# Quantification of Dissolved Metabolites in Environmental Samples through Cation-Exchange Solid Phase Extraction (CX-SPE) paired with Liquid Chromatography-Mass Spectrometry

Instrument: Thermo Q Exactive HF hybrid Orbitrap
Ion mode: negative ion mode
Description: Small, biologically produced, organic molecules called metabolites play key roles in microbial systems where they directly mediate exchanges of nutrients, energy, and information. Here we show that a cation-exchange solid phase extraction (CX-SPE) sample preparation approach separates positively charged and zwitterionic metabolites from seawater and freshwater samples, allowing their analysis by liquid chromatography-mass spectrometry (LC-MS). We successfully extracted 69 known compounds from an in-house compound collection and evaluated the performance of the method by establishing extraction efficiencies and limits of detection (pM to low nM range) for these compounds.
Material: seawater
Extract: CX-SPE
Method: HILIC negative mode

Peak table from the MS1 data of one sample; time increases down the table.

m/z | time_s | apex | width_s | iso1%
214.080 | 527 | 2.3e5 | 86 | -
155.946 | 527 | 1.6e5 | 49 | -
151.025 | 527 | 1.0e5 | 13 | -
128.034 | 527 | 8.7e4 | 32 | -
183.992 | 527 | 6.0e4 | 10 | -
234.922 | 527 | 5.3e4 | 23 | -
136.936 | 527 | 4.7e4 | 21 | -
139.975 | 527 | 4.4e4 | 23 | -
84.990 | 527 | 4.1e4 | 33 | -
169.992 | 527 | 3.8e4 | 9 | -
78.966 | 527 | 2.2e5 | 206 | -
393.010 | 527 | 3.9e4 | 240 | -
142.040 | 527 | 3.9e4 | 24 | -
310.130 | 527 | 3.7e4 | 10 | -
116.034 | 528 | 1.4e5 | 10 | -
162.030 | 528 | 3.5e4 | 28 | -
122.035 | 529 | 1.3e5 | 8 | -
61.036 | 529 | 6.8e4 | 14 | -
259.936 | 529 | 4.9e4 | 20 | -
164.002 | 530 | 3.9e4 | 11 | -
229.072 | 531 | 4.3e4 | 29 | -
105.018 | 532 | 1.6e5 | 8 | -
111.019 | 532 | 1.3e5 | 14 | -
61.027 | 532 | 6.8e4 | 48 | -
160.062 | 532 | 4.4e4 | 19 | -
67.029 | 534 | 6.9e4 | 26 | -
94.997 | 534 | 5.1e4 | 68 | -
138.985 | 535 | 1.6e5 | 12 | -
217.108 | 535 | 9.4e4 | 16 | -
199.961 | 535 | 7.1e4 | 11 | -
138.983 | 535 | 6.6e4 | 10 | -
169.834 | 535 | 3.8e4 | 9 | -
112.039 | 535 | 3.8e4 | 31 | -
349.075 | 536 | 1.6e5 | 10 | -
222.964 | 536 | 1.5e5 | 15 | -
61.027 | 536 | 8.8e4 | 34 | -
76.987 | 536 | 5.7e4 | 11 | -
122.955 | 536 | 4.5e4 | 12 | -
265.933 | 536 | 3.8e4 | 7 | -
159.968 | 537 | 3.0e5 | 11 | -
311.952 | 537 | 1.5e5 | 10 | -
389.930 | 537 | 1.3e5 | 11 | -
298.963 | 537 | 9.8e4 | 10 | -
327.031 | 537 | 5.1e4 | 10 | -
182.993 | 537 | 4.6e4 | 18 | -
542.951 | 537 | 3.8e4 | 7 | -
542.972 | 537 | 3.8e4 | 11 | -
167.053 | 538 | 1.5e5 | 10 | -
134.864 | 538 | 9.0e4 | 5 | -
94.963 | 538 | 5.1e4 | 15 | -
233.155 | 538 | 3.9e4 | 25 | -
61.004 | 538 | 3.9e4 | 9 | -
158.126 | 539 | 3.6e4 | 27 | -
227.118 | 540 | 6.6e4 | 33 | -
349.013 | 540 | 3.9e4 | 9 | -
174.067 | 541 | 3.8e4 | 18 | -
114.935 | 542 | 1.7e5 | 8 | -
149.046 | 542 | 9.6e4 | 20 | -
136.936 | 542 | 4.5e4 | 17 | -
158.072 | 542 | 3.5e4 | 6 | -
61.001 | 543 | 2.4e5 | 7 | -
188.939 | 543 | 7.7e4 | 19 | -
123.970 | 543 | 7.2e4 | 8 | -
212.018 | 543 | 7.0e4 | 17 | -
132.029 | 544 | 6.5e4 | 13 | -
207.050 | 544 | 4.0e4 | 14 | -
184.109 | 544 | 3.5e4 | 63 | -
156.944 | 545 | 9.7e4 | 44 | -
127.075 | 545 | 8.7e4 | 18 | -
312.012 | 545 | 8.3e4 | 16 | -
61.998 | 545 | 7.7e4 | 29 | -
188.057 | 545 | 4.2e4 | 18 | -
91.021 | 546 | 1.1e5 | 329 | -
162.959 | 546 | 9.0e4 | 91 | -
176.997 | 546 | 7.4e4 | 8 | -
230.013 | 546 | 3.8e4 | 5 | -
146.965 | 548 | 1.3e5 | 13 | -
229.072 | 549 | 4.4e4 | 47 | -
124.001 | 549 | 4.2e4 | 34 | -
113.060 | 550 | 8.1e4 | 7 | -
214.081 | 551 | 2.1e5 | 8 | -
167.053 | 551 | 1.3e5 | 13 | -
99.044 | 551 | 3.8e4 | 36 | -
122.035 | 552 | 1.4e5 | 8 | -
177.078 | 552 | 1.2e5 | 9 | -
212.131 | 552 | 6.3e4 | 10 | -
161.083 | 552 | 6.1e4 | 12 | -
329.978 | 552 | 4.2e4 | 8 | -
137.046 | 552 | 3.9e4 | 6 | -
151.062 | 552 | 3.5e4 | 11 | -
124.051 | 553 | 1.6e5 | 38 | -
107.024 | 553 | 1.4e5 | 21 | -
66.009 | 553 | 1.1e5 | 5 | -
93.008 | 553 | 9.6e4 | 5 | -
108.019 | 553 | 9.6e4 | 10 | -
76.987 | 553 | 4.5e4 | 8 | -
123.019 | 553 | 4.2e4 | 27 | -
193.073 | 553 | 3.7e4 | 18 | -
180.926 | 554 | 4.3e4 | 18 | -
264.006 | 554 | 4.3e4 | 21 | -
